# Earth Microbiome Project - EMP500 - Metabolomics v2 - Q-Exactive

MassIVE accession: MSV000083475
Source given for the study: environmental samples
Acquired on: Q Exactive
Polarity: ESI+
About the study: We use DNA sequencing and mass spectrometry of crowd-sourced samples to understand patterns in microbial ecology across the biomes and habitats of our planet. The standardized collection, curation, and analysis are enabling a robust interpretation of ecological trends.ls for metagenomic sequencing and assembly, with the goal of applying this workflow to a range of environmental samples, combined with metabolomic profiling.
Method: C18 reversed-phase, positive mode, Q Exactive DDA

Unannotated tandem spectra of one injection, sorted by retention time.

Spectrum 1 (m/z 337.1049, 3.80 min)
masses: [279.1944, 337.1047]
heights: [2, 100]

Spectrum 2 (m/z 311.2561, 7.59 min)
masses: [67.0547, 69.0703, 81.0699, 83.0853, 93.8646, 95.0855, 109.1014, 151.1483, 207.0668, 311.2543]
heights: [6, 16, 7, 6, 6, 12, 12, 7, 7, 100]

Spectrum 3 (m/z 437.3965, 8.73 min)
masses: [75.9903, 361.7456, 373.4216, 437.3956]
heights: [3, 4, 5, 100]

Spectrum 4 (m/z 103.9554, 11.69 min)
masses: [51.5425, 58.1898, 58.7523, 60.0812, 62.9295, 74.3576, 77.8483, 79.5189, 83.8037, 84.4058]
heights: [3, 3, 3, 5, 100, 3, 3, 3, 3, 3]

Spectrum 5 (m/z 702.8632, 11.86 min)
masses: [90.9767, 158.9640, 226.9516, 294.9406, 362.9261, 467.0978]
heights: [49, 58, 100, 4, 10, 3]

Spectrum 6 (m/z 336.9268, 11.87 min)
masses: [64.9778, 90.9766, 200.9523, 324.1013]
heights: [100, 2, 16, 1]

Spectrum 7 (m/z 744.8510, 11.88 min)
masses: [64.9778, 86.0510, 90.9770, 137.8825, 200.9521, 249.1801, 336.9265, 384.9708]
heights: [55, 6, 7, 5, 100, 7, 23, 6]

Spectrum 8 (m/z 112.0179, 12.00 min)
masses: [59.9307, 70.9421, 79.9967, 88.0043, 88.9524, 89.0020, 97.0096, 98.0073, 106.9629, 107.0125]
heights: [1, 100, 1, 4, 76, 64, 1, 34, 23, 1]

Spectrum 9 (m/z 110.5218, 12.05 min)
masses: [72.9374, 77.9990, 87.0042, 88.0042, 90.9477, 96.0093, 97.0096, 108.9584]
heights: [4, 17, 100, 16, 4, 6, 7, 3]

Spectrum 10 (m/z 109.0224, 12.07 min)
masses: [67.9352, 68.9431, 72.9374, 77.0013, 85.9455, 86.0065, 88.9524, 90.9477, 95.0117, 103.9559]
heights: [100, 4, 4, 9, 6, 74, 2, 3, 7, 4]

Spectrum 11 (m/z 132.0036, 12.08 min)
masses: [62.9295, 72.9374, 88.0043, 90.9477, 97.0095, 99.0033, 108.9583, 113.9637, 121.9662, 122.0193]
heights: [21, 100, 36, 75, 23, 20, 25, 63, 18, 36]
